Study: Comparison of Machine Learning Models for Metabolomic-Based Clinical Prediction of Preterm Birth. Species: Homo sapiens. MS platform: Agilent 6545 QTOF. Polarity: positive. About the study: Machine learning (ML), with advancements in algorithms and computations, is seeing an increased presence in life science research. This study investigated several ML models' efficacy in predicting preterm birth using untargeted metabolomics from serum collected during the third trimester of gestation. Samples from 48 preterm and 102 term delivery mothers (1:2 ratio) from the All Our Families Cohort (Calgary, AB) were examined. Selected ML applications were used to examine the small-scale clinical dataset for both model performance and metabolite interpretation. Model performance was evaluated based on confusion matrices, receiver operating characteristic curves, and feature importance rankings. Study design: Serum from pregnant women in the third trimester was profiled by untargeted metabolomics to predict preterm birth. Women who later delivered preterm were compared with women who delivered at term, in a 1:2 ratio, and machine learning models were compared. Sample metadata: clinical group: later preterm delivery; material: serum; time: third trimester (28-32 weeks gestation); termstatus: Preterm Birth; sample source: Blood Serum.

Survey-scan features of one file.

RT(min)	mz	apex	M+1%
8.81	505.316	7.7e2	-
8.81	295.152	4.9e2	-
8.81	393.285	4.9e2	-
8.82	329.229	1.5e3	-
8.82	319.187	1.4e3	-
8.82	426.299	5.1e2	-
8.83	347.218	6.1e2	-
8.83	468.307	6.1e2	-
8.83	453.244	5.0e2	-
8.83	357.203	1.4e3	-
8.83	163.586	1.0e3	-
8.83	483.302	7.0e2	-
8.83	431.261	6.9e2	-
8.84	777.393	5.5e2	-
8.84	331.140	4.9e2	-
8.85	233.587	1.5e3	30
8.85	404.218	7.1e2	-
8.85	795.358	6.8e2	-
8.85	696.457	6.6e2	-
8.85	425.148	6.6e2	-
8.85	823.377	4.8e2	-
8.85	172.169	2.7e3	13
8.86	160.562	1.3e3	-
8.86	181.076	1.1e3	-
8.86	339.213	8.4e2	-
8.86	432.251	8.0e2	46
8.86	254.100	7.6e2	-
8.86	695.453	2.0e3	-
8.86	359.221	6.6e2	-
8.86	234.149	5.2e2	-
8.88	646.472	5.9e2	-
8.88	652.430	9.1e2	26
8.90	651.428	3.2e3	-
8.90	461.289	4.9e2	-
8.90	267.192	1.1e3	-
8.91	274.180	7.7e2	-
8.92	296.161	1.6e3	30
8.92	363.177	1.3e3	-
8.92	305.172	1.1e3	-
8.92	330.204	5.2e2	-
8.93	325.162	7.5e2	-
8.93	644.402	5.1e2	-
8.93	251.198	2.8e3	17
8.93	602.446	8.7e2	-
8.93	323.182	6.4e2	-
8.93	501.176	5.7e2	-
8.93	351.177	5.7e2	-
8.94	247.167	3.4e3	15
8.94	285.107	2.3e3	-
8.94	323.146	1.5e3	-
8.94	276.195	1.1e3	-
8.94	226.951	8.6e2	-
8.94	140.068	7.9e2	-
8.94	238.111	7.6e2	-
8.94	271.086	2.7e3	19
8.94	281.208	1.6e3	23
8.94	411.204	1.6e3	34
8.94	278.209	1.5e3	19
8.94	405.224	1.1e3	-
8.94	297.110	8.5e2	-
8.94	215.095	8.5e2	-
8.94	243.090	7.0e2	-
8.94	90.976	6.5e2	-
8.94	291.193	6.4e2	-
8.94	313.234	6.1e2	-
8.95	285.145	1.0e3	-
8.95	341.156	7.3e2	-
8.95	333.166	6.7e2	-
8.95	203.103	6.1e2	-
8.95	107.966	5.3e2	-
8.95	306.206	5.1e2	-
8.95	497.271	8.3e2	-
8.95	380.255	6.6e2	-
8.95	564.347	5.2e2	-
8.96	331.149	6.1e2	-
8.96	353.193	4.8e2	-
8.96	241.177	2.3e3	14
8.96	645.323	1.2e3	32
8.96	303.193	5.1e2	-
8.98	209.190	1.4e3	-
8.98	608.404	1.1e3	-
8.98	623.341	8.6e2	36
8.98	191.179	5.9e2	-
8.98	395.230	1.4e3	24
8.98	520.321	1.1e3	54
8.98	495.830	6.1e2	-
8.99	261.145	7.6e2	-
8.99	354.203	6.6e2	-
8.99	473.263	4.9e2	-
9.00	494.252	2.1e3	30
9.00	119.086	1.9e3	-
9.00	227.083	1.1e3	-
9.00	281.138	7.2e2	-
9.00	846.439	7.1e2	48
9.00	247.596	5.0e2	-
9.00	867.369	5.0e2	-
9.00	135.081	6.9e2	-
9.01	514.315	1.2e3	44
9.01	188.143	9.1e2	-
9.01	187.586	2.9e3	25
9.01	558.420	9.9e2	-
9.01	622.388	5.6e2	-
9.02	339.153	1.3e3	-
9.02	253.631	1.2e3	-
9.02	498.809	7.8e2	42
9.02	317.171	6.3e2	-
9.02	600.375	6.2e2	-
9.02	490.289	1.9e3	34
9.02	297.240	7.2e2	-
9.03	298.177	9.1e2	-
9.03	622.890	4.9e2	-
9.04	275.161	7.8e2	-
9.04	271.130	5.4e2	-
9.04	255.193	7.3e2	-
9.05	498.308	1.3e3	-
9.05	186.185	5.9e2	-
9.05	176.143	2.6e3	12
9.06	239.162	8.7e2	-
9.06	620.406	5.1e2	-
9.07	476.796	8.5e2	-
9.08	121.088	6.3e2	-
9.08	224.143	5.1e2	-
9.09	122.097	9.4e2	-
9.09	476.295	2.1e3	-
9.09	619.401	1.1e3	-
9.10	473.817	9.2e2	-
9.10	454.282	2.8e3	-
9.11	239.143	6.0e2	-
9.11	547.344	9.8e2	-
9.11	578.362	5.9e2	66
9.12	405.224	1.6e3	-
9.12	251.164	1.4e3	-
9.12	514.393	9.5e2	-
9.12	335.218	8.2e2	-
9.12	190.159	3.0e3	15
9.12	307.224	1.1e3	-
9.13	292.191	6.6e2	-
9.14	454.783	1.1e3	-
9.14	276.195	2.6e3	22
9.14	198.601	7.6e2	-
9.15	451.804	1.2e3	44
9.15	329.208	7.9e2	-
9.15	556.350	5.5e2	-
9.15	637.394	5.3e2	58
9.16	494.323	6.9e2	-
9.17	91.007	8.4e2	-
9.17	335.161	3.4e3	19
9.17	518.323	1.7e3	-
9.17	425.214	8.6e2	-
9.17	445.198	6.7e2	-
9.17	540.304	6.4e2	-
9.17	278.639	6.3e2	-
9.18	432.269	3.1e3	49
9.18	293.208	6.1e2	-
9.18	279.155	4.8e2	-
9.19	429.791	1.1e3	52
9.20	495.190	2.2e3	15
9.20	512.216	1.2e3	-
9.20	615.381	7.8e2	60
9.20	540.247	6.6e2	-
9.21	542.323	2.2e3	28
9.21	235.167	8.4e2	-
9.21	290.639	8.1e2	-
9.21	564.305	7.4e2	-
9.21	324.141	1.1e3	-
9.21	722.464	6.8e2	-
9.22	410.757	1.4e3	-
9.22	365.171	1.3e3	-
9.22	470.367	9.3e2	27
9.22	445.279	9.3e2	-
9.22	407.778	9.9e2	-
9.22	534.336	5.5e2	-
9.23	319.187	9.0e2	-
9.23	242.117	7.1e2	-
9.23	378.261	4.9e2	-
9.24	593.869	6.2e2	-
9.24	408.279	5.5e2	-
9.25	251.162	1.2e3	-
9.25	397.255	8.4e2	-
9.26	410.256	3.3e3	-
9.26	797.521	9.6e2	-
9.26	278.175	5.1e2	-
9.27	186.185	5.2e2	-
9.27	439.229	1.5e3	29
9.27	571.857	7.8e2	-
9.27	272.258	5.2e2	-
9.27	265.177	5.2e2	-
9.28	153.591	6.8e2	-
9.28	265.156	5.4e2	-
9.28	593.367	1.2e3	25
9.28	191.179	5.8e2	-
9.29	753.495	2.3e3	31
9.29	305.208	2.2e3	18
9.29	295.189	1.6e3	-
9.29	244.227	8.9e2	-
9.29	219.174	5.9e2	-
9.30	748.539	4.8e2	-
9.30	571.355	1.5e3	25
9.30	279.098	1.3e3	-
9.30	351.156	9.3e2	-
